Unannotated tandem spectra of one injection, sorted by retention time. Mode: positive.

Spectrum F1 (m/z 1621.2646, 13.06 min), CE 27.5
• 146.9823 381
• 627.5358 314
• 628.5340 159
• 650.5879 999
• 651.5924 636
• 751.5275 278
• 774.5819 578
• 775.5863 409
• 810.6031 237
• 833.6542 155

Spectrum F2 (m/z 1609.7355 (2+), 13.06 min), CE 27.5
• 627.5357 783
• 628.5368 280
• 650.5875 529
• 651.5924 235
• 751.5292 626
• 774.5779 562
• 775.5824 245
• 810.6016 999
• 811.6073 524
• 833.6534 371

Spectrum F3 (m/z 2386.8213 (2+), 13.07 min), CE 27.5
• 605.5536 105
• 627.5351 396
• 628.5444 73
• 751.5281 512
• 752.5325 136
• 810.6025 999
• 811.6099 254
• 1598.2004 72
• 3729.4404 56
• 3773.2300 53

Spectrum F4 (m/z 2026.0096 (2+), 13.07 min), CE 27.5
• 605.5538 105
• 627.5341 399
• 628.5358 145
• 751.5256 456
• 752.5319 107
• 810.6005 999
• 811.6075 262
• 1598.2046 102
• 1974.2026 66
• 3648.0798 62

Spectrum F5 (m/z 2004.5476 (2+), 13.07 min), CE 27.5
• 605.5552 111
• 627.5342 561
• 628.5412 189
• 650.5851 247
• 751.5287 564
• 752.5303 195
• 774.5862 248
• 810.6024 999
• 811.6072 348
• 833.6531 205

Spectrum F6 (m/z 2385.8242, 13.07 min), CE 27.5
• 627.5364 860
• 751.5308 722
• 801.3943 203
• 810.6042 999
• 811.6046 199
• 843.6984 194
• 992.1992 205
• 1483.7922 223
• 1598.9465 206
• 1704.2947 220

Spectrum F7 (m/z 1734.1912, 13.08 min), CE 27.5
• 146.9822 850
• 605.5620 336
• 627.5355 999
• 628.5369 543
• 751.5257 887
• 752.5275 257
• 810.5981 927
• 811.6030 555
• 965.3924 200
• 1463.0583 201

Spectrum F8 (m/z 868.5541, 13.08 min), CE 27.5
• 86.0967 334
• 91.9498 999
• 91.9560 140
• 146.9823 894
• 184.0741 122
• 507.3156 155
• 605.5490 289
• 627.5326 719
• 751.5289 424
• 810.5958 302

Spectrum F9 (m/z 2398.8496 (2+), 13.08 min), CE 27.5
• 336.2965 185
• 539.3602 191
• 627.5388 603
• 751.5302 582
• 753.5307 264
• 774.5767 374
• 810.6024 999
• 811.6054 392

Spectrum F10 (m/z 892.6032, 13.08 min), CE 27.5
• 86.0969 307
• 91.9490 469
• 91.9554 211
• 146.9823 999
• 507.2796 118
• 507.3585 110
• 605.5518 305
• 627.5377 661
• 751.5319 427
• 810.5972 256

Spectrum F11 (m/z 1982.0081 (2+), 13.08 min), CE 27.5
• 627.5375 433
• 628.5400 156
• 708.6983 151
• 751.5328 395
• 752.5356 256
• 788.6205 192
• 810.5984 999
• 811.6076 239
• 833.6553 162
• 2748.3240 174

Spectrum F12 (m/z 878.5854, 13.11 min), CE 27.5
• 71.0732 21
• 86.0967 329
• 91.9512 37
• 95.0859 22
• 146.9823 999
• 467.2526 55
• 605.5522 253
• 627.5345 768
• 751.5273 349
• 810.6022 277

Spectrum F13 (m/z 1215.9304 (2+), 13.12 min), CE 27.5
• 605.5535 279
• 627.5330 732
• 650.5875 999
• 651.5975 289
• 751.5291 485
• 774.5804 634
• 775.5869 288
• 810.6008 727
• 811.5988 231
• 833.6593 298

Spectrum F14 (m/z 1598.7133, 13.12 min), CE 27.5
• 146.9823 603
• 184.0738 63
• 198.0898 75
• 605.5525 355
• 627.5345 999
• 628.5399 77
• 751.5276 571
• 752.5316 56
• 810.6014 629
• 811.6066 69

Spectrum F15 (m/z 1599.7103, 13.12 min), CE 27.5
• 146.9823 999
• 184.0740 813
• 605.5522 383
• 606.5563 300
• 627.5347 935
• 628.5379 821
• 751.5275 592
• 752.5312 550
• 810.6021 584
• 811.6040 607

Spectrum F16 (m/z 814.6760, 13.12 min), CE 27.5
• 60.0812 10
• 86.0967 39
• 125.0002 12
• 184.0741 999
• 185.0777 42
• 186.0786 25

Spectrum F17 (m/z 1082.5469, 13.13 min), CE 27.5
• 86.0965 262
• 91.9541 419
• 146.9828 857
• 605.5506 274
• 627.5342 999
• 751.5239 590
• 810.5963 661
• 957.8043 187

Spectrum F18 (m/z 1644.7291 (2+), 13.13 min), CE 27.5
• 509.1306 325
• 627.5342 655
• 628.5383 305
• 650.5869 922
• 751.5318 555
• 774.5807 798
• 775.5947 358
• 810.6031 999
• 811.6039 587
• 833.6556 484

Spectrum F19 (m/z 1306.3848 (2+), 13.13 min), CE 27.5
• 605.5541 220
• 608.7485 84
• 627.5344 602
• 628.5403 162
• 751.5276 530
• 752.5309 257
• 806.0883 85
• 810.6002 999
• 811.5999 395
• 913.2001 91

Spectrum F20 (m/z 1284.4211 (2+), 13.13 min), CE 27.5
• 605.5540 224
• 627.5307 584
• 650.5880 718
• 651.5971 250
• 751.5333 528
• 774.5786 607
• 775.5804 274
• 810.5984 999
• 811.6062 286
• 833.6583 269

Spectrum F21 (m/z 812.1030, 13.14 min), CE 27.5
• 60.0812 11
• 86.0967 76
• 91.9518 29
• 125.0003 19
• 146.9823 136
• 184.0740 999
• 185.0774 13
• 606.5540 28
• 628.5377 43

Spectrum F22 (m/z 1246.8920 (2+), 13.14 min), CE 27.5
• 627.5396 647
• 648.9106 270
• 650.6055 330
• 751.5262 959
• 752.5303 371
• 753.5110 269
• 782.8126 261
• 810.6055 999
• 874.9227 272
• 1244.9875 307

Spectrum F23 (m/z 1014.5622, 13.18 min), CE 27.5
• 86.0971 266
• 91.9477 98
• 91.9530 279
• 146.9823 999
• 245.8634 82
• 605.5513 286
• 627.5338 887
• 751.5228 695
• 810.6056 739

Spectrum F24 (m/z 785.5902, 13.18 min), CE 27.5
• 86.0967 45
• 91.9506 30
• 125.0001 14
• 146.9823 63
• 184.0740 999
• 185.0772 13
• 602.5204 20

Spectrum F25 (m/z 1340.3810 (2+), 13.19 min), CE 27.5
• 627.5381 667
• 628.5386 325
• 751.5289 644
• 752.5281 366
• 810.6016 999
• 811.6083 639
• 826.5721 296
• 1327.5991 300
• 1885.9626 315
• 2662.2820 307

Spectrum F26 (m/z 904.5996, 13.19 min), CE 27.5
• 86.0968 321
• 91.9505 563
• 92.9310 129
• 146.9822 999
• 171.9651 153
• 642.3188 130
• 653.5485 897
• 718.6461 142
• 777.5388 450
• 836.6158 216

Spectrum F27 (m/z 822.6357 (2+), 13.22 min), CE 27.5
• 125.0001 21
• 146.9820 20
• 184.0740 999
• 617.5588 13
• 639.5330 40
• 763.5309 20
• 822.6307 29
• 1275.6748 10

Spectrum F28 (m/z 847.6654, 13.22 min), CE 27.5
• 79.9557 124
• 91.9485 344
• 184.0736 999
• 256.7782 141
• 485.8820 163
• 502.0858 178
• 765.3621 169
• 834.4514 164

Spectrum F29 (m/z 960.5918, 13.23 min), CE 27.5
• 86.0966 347
• 91.9497 999
• 146.9823 904
• 416.3380 248
• 444.0070 247
• 627.5313 704
• 683.6359 249
• 714.1967 247
• 751.5223 601
• 810.5911 384

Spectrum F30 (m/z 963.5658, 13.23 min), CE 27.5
• 71.0690 297
• 86.0968 476
• 91.9501 725
• 146.9823 999
• 238.1630 306
• 335.2961 299
• 627.5303 767
• 684.4711 286
• 751.5209 339
• 810.5960 576

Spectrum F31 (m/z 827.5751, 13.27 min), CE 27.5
• 86.0966 101
• 91.9495 67
• 91.9888 25
• 125.0002 23
• 162.9560 144
• 184.0740 999
• 185.0780 147
• 462.4766 24
• 513.6788 26
• 689.4542 22

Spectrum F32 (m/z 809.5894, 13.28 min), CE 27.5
• 86.0967 445
• 91.9536 234
• 146.9822 999
• 147.9854 97
• 184.0743 874
• 480.1228 82
• 604.5386 145
• 625.5754 107
• 626.5894 475
• 750.5546 120

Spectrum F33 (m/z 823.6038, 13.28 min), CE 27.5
• 86.0966 48
• 91.9505 40
• 104.1074 17
• 125.0005 12
• 146.9823 19
• 184.0740 999
• 185.0774 127
• 325.6861 11
• 404.0389 11
• 640.5371 17

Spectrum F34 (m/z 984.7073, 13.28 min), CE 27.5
• 91.9499 999
• 146.9815 285
• 285.8474 247
• 303.1244 255
• 308.9335 256
• 599.4732 230
• 620.5814 258
• 625.5193 548
• 779.3400 314
• 938.8527 268

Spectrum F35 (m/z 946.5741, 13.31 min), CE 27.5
• 86.0968 265
• 91.9501 319
• 91.9555 123
• 146.9823 999
• 216.0061 95
• 605.5530 234
• 627.5352 666
• 751.5230 339
• 810.5983 440
• 885.9717 91

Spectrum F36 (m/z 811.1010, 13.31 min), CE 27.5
• 86.0967 306
• 91.9519 84
• 95.0860 42
• 146.9823 999
• 184.0740 311
• 467.2548 27
• 605.5519 177
• 627.5347 345
• 628.5414 44
• 751.5279 100

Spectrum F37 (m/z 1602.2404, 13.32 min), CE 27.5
• 184.0739 999
• 349.5249 79
• 453.0218 75
• 538.7340 83
• 627.5351 121
• 672.9314 85
• 841.8474 92
• 1053.5303 104
• 1178.9359 91
• 1273.9438 96

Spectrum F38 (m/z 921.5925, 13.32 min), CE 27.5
• 86.0970 568
• 91.9476 567
• 91.9538 968
• 146.9829 999
• 653.5495 691

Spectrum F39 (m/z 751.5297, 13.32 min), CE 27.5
• 91.9530 592
• 96.8589 160
• 146.9826 999
• 164.1687 160
• 514.3164 172
• 620.4860 202
• 739.4083 208

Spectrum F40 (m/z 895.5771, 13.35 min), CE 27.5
• 86.0967 450
• 91.9517 492
• 146.9823 999
• 523.6357 187
• 554.7177 169
• 605.5506 227
• 627.5302 492
• 654.5474 279
• 751.5165 385
• 810.5961 374

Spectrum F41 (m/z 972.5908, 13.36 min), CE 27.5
• 86.0968 345
• 91.9524 738
• 146.9826 999
• 444.7962 181
• 631.5622 215
• 653.5473 824
• 777.5383 486

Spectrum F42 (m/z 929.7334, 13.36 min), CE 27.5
• 91.9515 903
• 146.9822 333
• 148.8604 115
• 219.1755 164
• 291.0897 123
• 390.4309 126
• 429.2754 117
• 570.5494 999
• 678.5487 408
• 766.0306 116

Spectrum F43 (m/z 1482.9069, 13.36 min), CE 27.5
• 126.0559 291
• 138.0558 293
• 144.0662 293
• 192.0603 272
• 204.0870 999
• 234.8031 356
• 240.8364 283
• 262.2535 638
• 495.6571 304
• 589.8839 287

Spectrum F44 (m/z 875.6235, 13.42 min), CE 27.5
• 75.0702 95
• 86.0967 233
• 91.9495 225
• 146.9824 200
• 184.0744 101
• 199.8129 93
• 542.6047 93
• 624.5716 999
• 748.5646 593
• 807.6341 214

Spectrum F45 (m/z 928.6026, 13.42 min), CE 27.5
• 86.0967 295
• 91.9510 929
• 117.9538 154
• 146.1747 178
• 146.9821 454
• 428.9909 180
• 677.5517 999
• 778.5318 221
• 801.5412 287
• 892.1521 222

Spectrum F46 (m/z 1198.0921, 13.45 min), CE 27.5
• 91.9488 14
• 91.9541 16
• 609.5339 29
• 610.5422 999
• 611.5452 33
• 1063.8168 11

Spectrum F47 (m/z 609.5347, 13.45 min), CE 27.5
• 91.9484 55
• 91.9542 48
• 151.1021 28
• 264.1410 26
• 609.5364 999

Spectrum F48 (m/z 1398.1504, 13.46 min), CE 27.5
• 146.9823 931
• 213.9617 121
• 226.1202 136
• 542.5422 155
• 605.5511 284
• 627.5344 999
• 662.1000 124
• 751.5288 592
• 810.6025 748
• 859.0181 142

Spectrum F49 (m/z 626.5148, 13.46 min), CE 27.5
• 91.9536 776
• 194.0358 469
• 215.0830 483
• 262.2535 999
• 342.2871 472
• 594.5223 511

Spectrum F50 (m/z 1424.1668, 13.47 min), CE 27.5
• 115.0534 187
• 146.9822 767
• 352.3854 207
• 653.5521 999
• 777.5396 506
• 821.0344 239

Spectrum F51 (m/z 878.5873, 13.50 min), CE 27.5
• 86.0967 371
• 91.9494 92
• 146.9823 999
• 403.3413 35
• 605.5551 311
• 627.5342 812
• 716.6627 36
• 751.5308 377
• 793.2156 34
• 810.5999 301

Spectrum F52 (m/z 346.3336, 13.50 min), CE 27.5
• 57.0342 149
• 67.0548 96
• 81.0705 176
• 83.0863 154
• 91.9507 84
• 95.0863 101
• 107.0865 73
• 121.1020 129
• 135.1177 110
• 346.3345 999

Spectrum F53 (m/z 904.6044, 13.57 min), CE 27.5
• 86.0968 332
• 91.9511 273
• 146.9822 999
• 196.0673 62
• 203.8166 60
• 521.4290 70
• 631.5660 252
• 653.5494 901
• 777.5455 416
• 836.6078 244

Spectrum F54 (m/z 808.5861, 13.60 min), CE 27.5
• 86.0968 408
• 91.9503 232
• 146.9822 800
• 184.0740 999
• 262.2536 197
• 264.2688 357
• 603.5376 111
• 624.5650 153
• 625.5704 441
• 749.5634 120

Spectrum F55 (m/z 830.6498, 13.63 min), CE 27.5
• 77.9938 16
• 91.9481 31
• 91.9541 50
• 106.8985 18
• 165.1751 17
• 175.0009 18
• 184.0745 34
• 224.2405 19
• 486.0847 18
• 830.6505 999

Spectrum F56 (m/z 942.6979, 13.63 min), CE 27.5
• 66.0078 183
• 67.0087 217
• 91.9529 999
• 107.0872 233
• 219.1753 360
• 361.2731 563
• 413.2372 266
• 536.0754 371
• 685.3674 257

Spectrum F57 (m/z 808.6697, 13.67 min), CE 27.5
• 86.0965 312
• 91.9515 269
• 146.9823 597
• 184.0740 999
• 262.2562 96
• 264.2688 240
• 330.3990 80
• 603.5349 110
• 625.5038 166
• 625.5807 258

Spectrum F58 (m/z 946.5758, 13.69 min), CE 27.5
• 88.8922 302
• 91.9529 530
• 120.1216 311
• 146.9826 999
• 347.8661 370
• 410.1531 341
• 562.7601 358
• 627.5298 865
• 751.5250 482
• 810.5929 384

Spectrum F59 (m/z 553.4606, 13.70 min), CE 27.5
• 91.9535 999
• 181.0700 279
• 392.8228 333
• 553.4597 920

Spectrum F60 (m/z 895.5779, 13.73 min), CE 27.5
• 86.0969 492
• 91.9498 631
• 146.9822 999
• 221.0824 215
• 627.5338 258
• 654.5560 224
• 697.5427 250
• 699.7736 236
• 731.7308 222
• 751.5343 334

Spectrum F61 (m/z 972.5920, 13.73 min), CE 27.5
• 86.0968 353
• 91.9497 710
• 146.9822 999
• 168.0034 180
• 514.8240 214
• 561.2980 183
• 631.5638 342
• 653.5551 840
• 777.5413 362
• 836.6118 336

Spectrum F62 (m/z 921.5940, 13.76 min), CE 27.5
• 91.9492 435
• 91.9546 393
• 116.9356 226
• 146.9826 999
• 151.1693 246
• 226.1181 220
• 653.5491 642
• 670.6119 360

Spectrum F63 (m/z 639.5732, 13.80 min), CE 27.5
• 57.0704 655
• 71.0860 362
• 85.1015 348
• 91.9506 999
• 95.0856 427
• 97.1014 304
• 121.1015 459
• 227.2419 308
• 405.1420 301
• 410.9278 328

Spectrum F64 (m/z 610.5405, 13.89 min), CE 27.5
• 91.9492 351
• 91.9550 294
• 126.0299 164
• 288.7296 159
• 398.0448 162
• 439.1349 164
• 550.2997 158
• 610.5432 999

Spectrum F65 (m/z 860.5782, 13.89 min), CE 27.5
• 86.0965 126
• 91.9501 468
• 120.9668 256
• 222.0143 999
• 539.6019 139
• 541.6840 125
• 620.3247 135
• 634.0158 134
• 644.9586 139
• 677.5525 197

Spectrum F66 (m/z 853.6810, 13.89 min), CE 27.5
• 86.0968 383
• 91.9514 799
• 146.9824 381
• 162.9565 206
• 184.0740 829
• 185.0779 181
• 217.8324 188
• 579.1476 182
• 670.6073 999

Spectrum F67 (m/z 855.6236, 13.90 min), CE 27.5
• 60.0800 229
• 91.9504 999
• 212.8180 251
• 216.1155 251
• 357.3456 256
• 357.3900 267
• 371.6651 275
• 378.1099 248
• 503.9120 352

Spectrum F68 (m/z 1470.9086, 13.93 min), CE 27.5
• 126.0554 284
• 138.0554 223
• 144.0659 225
• 168.0658 115
• 186.0767 547
• 204.0874 999
• 264.2694 765
• 282.2804 84
• 290.0885 134
• 618.6215 153

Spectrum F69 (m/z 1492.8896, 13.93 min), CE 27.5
• 820.6523 12
• 964.6952 10
• 982.7201 91
• 1185.8003 999
• 1186.0593 23
• 1186.1953 19
• 1448.9044 46

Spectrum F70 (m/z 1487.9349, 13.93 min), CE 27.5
• 126.0555 244
• 138.0555 176
• 144.0659 189
• 168.0665 73
• 186.0767 485
• 204.0873 999
• 264.2694 687
• 282.2806 107
• 290.0881 143
• 618.6190 144

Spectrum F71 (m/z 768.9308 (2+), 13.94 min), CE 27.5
• 131.7556 67
• 132.9874 63
• 184.0738 269
• 352.0627 588
• 768.9290 75
• 982.7179 70
• 998.4496 64
• 1185.5563 80
• 1185.7993 999
• 1186.7903 128

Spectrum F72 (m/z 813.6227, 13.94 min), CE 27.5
• 86.0968 33
• 91.9519 28
• 184.0741 999
• 185.0769 61

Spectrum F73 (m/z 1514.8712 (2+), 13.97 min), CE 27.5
• 228.3905 84
• 355.0301 83
• 436.4574 100
• 557.8600 87
• 1090.0417 101
• 1137.3351 105
• 1185.7969 999
• 1293.8014 166
• 1496.8604 281
• 1514.8599 384

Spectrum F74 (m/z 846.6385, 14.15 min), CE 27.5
• 71.0858 30
• 86.0969 87
• 91.9533 112
• 137.8494 28
• 146.9822 89
• 184.0741 999
• 333.0533 33
• 359.3714 29
• 663.5691 64
• 787.5588 66

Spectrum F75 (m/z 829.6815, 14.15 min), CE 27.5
• 86.0967 56
• 91.9522 93
• 184.0741 999
• 191.1392 24
• 308.7545 23
• 512.4101 24
• 534.0726 29
• 550.4454 29
• 625.5922 24
• 742.7855 23

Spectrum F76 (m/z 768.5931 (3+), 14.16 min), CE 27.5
• 184.0736 939
• 189.3125 140
• 194.5604 173
• 239.7615 175
• 242.7260 174
• 316.3313 199
• 324.5493 214
• 387.2033 225
• 533.7025 232
• 627.5774 999

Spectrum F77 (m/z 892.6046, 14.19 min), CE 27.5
• 86.0967 403
• 91.9497 480
• 91.9558 201
• 146.9825 999
• 184.0739 482
• 508.2411 141
• 619.5668 277
• 641.5529 543
• 765.5320 357
• 824.6044 143

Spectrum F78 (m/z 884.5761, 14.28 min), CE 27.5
• 78.0090 90
• 91.9533 402
• 131.1126 117
• 230.0774 128
• 243.9971 185
• 884.5730 999

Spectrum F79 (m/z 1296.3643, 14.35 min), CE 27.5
• 91.0579 369
• 91.9477 559
• 91.9539 999
• 285.0099 518
• 299.0636 697
• 355.0706 543
• 359.0291 654
• 710.8021 352
• 727.9089 385
• 771.3911 379

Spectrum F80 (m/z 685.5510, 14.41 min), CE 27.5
• 51.9543 213
• 67.0114 277
• 91.9524 999

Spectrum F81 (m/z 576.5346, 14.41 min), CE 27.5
• 91.9503 999
• 118.9128 236
• 257.7879 306

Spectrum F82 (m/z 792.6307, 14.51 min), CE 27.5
• 70.9333 55
• 88.0702 62
• 91.9494 223
• 125.1675 63
• 165.1550 67
• 184.0740 644
• 685.0099 78
• 792.6363 999

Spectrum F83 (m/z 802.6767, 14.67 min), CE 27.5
• 60.0813 11
• 86.0968 37
• 91.9533 35
• 184.0740 999
• 185.0773 43
• 186.0783 20
• 264.2677 15
• 282.2805 11
• 300.2908 17
• 622.6120 21

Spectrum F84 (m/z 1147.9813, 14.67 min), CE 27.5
• 91.9524 358
• 152.0842 94
• 190.9191 107
• 207.9133 106
• 347.9911 98
• 375.9545 113
• 482.6930 106
• 503.5927 117
• 553.4600 216
• 617.5149 999

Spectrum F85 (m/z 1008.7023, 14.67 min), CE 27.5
• 77.9789 155
• 91.9487 568
• 91.9549 410
• 329.6572 237
• 369.0164 197
• 611.2555 192
• 627.5305 270
• 649.5198 999
• 709.9933 226

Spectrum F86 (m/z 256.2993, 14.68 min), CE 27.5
• 60.0812 14
• 256.3006 999

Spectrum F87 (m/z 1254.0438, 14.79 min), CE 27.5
• 91.9521 45
• 183.1746 38
• 411.3487 169
• 433.3281 187
• 439.3799 146
• 461.3609 74
• 633.5089 999
• 643.5302 858
• 850.7692 34
• 934.0198 28

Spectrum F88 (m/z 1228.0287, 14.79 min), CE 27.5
• 91.9497 326
• 91.9549 139
• 278.9562 114
• 411.3505 175
• 451.6652 120
• 617.5104 363
• 633.5078 999
• 776.5966 121
• 1017.2624 164
• 1141.2542 135

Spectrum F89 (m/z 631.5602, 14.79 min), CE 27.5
• 91.9528 999
• 177.0814 194
• 183.1749 150
• 328.6622 152
• 414.3557 269
• 441.3874 230
• 442.3885 325
• 553.0508 183
• 579.3704 187
• 589.7067 180

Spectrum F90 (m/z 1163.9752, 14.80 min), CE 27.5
• 84.9248 236
• 91.9506 999
• 181.1823 318
• 365.6769 261
• 398.1493 254
• 492.7129 291
• 553.4551 373
• 633.5068 693
• 636.7982 252
• 1126.3468 307

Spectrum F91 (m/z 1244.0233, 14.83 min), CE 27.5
• 86.0967 164
• 433.3295 187
• 461.3627 153
• 633.5089 999
• 652.6028 441
• 653.6045 443
• 654.6122 201
• 776.5957 227
• 777.6023 259
• 778.6021 146

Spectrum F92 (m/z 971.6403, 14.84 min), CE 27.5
• 79.9516 29
• 86.0967 173
• 91.9513 108
• 146.9822 155
• 612.6101 56
• 652.6025 999
• 652.7127 49
• 776.4567 41
• 776.5948 609
• 835.6671 161

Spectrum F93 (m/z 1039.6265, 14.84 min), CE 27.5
• 86.0968 194
• 91.9500 273
• 135.0556 57
• 146.9825 155
• 149.1775 59
• 215.2684 58
• 225.2394 59
• 652.6041 999
• 776.5944 898
• 835.6683 378

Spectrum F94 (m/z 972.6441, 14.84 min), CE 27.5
• 86.0968 211
• 91.9507 200
• 146.9821 90
• 264.2688 60
• 652.6038 129
• 653.6053 999
• 776.5912 69
• 777.5984 598
• 781.3860 68
• 836.6654 158

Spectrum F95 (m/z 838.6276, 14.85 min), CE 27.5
• 86.0967 321
• 91.9529 110
• 146.9823 409
• 148.9868 52
• 184.0739 231
• 653.6068 242
• 654.6085 355
• 655.6132 999
• 778.5928 65
• 779.6057 381

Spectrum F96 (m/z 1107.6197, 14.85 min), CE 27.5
• 86.0967 176
• 91.9531 569
• 338.0134 113
• 485.1883 118
• 494.3107 130
• 652.6047 999
• 776.5958 826
• 835.6622 393
• 870.0839 122
• 1024.0386 113

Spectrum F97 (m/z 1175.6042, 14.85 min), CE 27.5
• 86.0970 345
• 91.9513 999
• 94.8652 248
• 96.9087 221
• 109.0226 236
• 168.8666 233
• 475.5650 249
• 652.5999 595
• 776.5905 760
• 835.6707 564

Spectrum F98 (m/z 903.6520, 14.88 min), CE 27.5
• 86.0967 222
• 91.9526 50
• 146.9823 154
• 612.6111 25
• 630.6182 15
• 652.6025 999
• 776.5959 598
• 835.6688 135

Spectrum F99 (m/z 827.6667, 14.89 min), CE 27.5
• 86.0970 34
• 91.9506 68
• 125.0000 17
• 184.0740 999
• 185.0776 179
• 186.0787 54
• 230.8643 14
• 437.1861 16
• 715.4394 16
• 763.0228 15

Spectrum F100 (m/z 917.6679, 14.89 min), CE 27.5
• 86.0967 217
• 91.9514 287
• 146.9820 157
• 184.0741 308
• 312.2702 76
• 406.9299 79
• 625.6414 80
• 652.6016 999
• 776.5969 666
• 835.6685 150

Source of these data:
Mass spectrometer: Thermo Q Exactive Orbitrap
Run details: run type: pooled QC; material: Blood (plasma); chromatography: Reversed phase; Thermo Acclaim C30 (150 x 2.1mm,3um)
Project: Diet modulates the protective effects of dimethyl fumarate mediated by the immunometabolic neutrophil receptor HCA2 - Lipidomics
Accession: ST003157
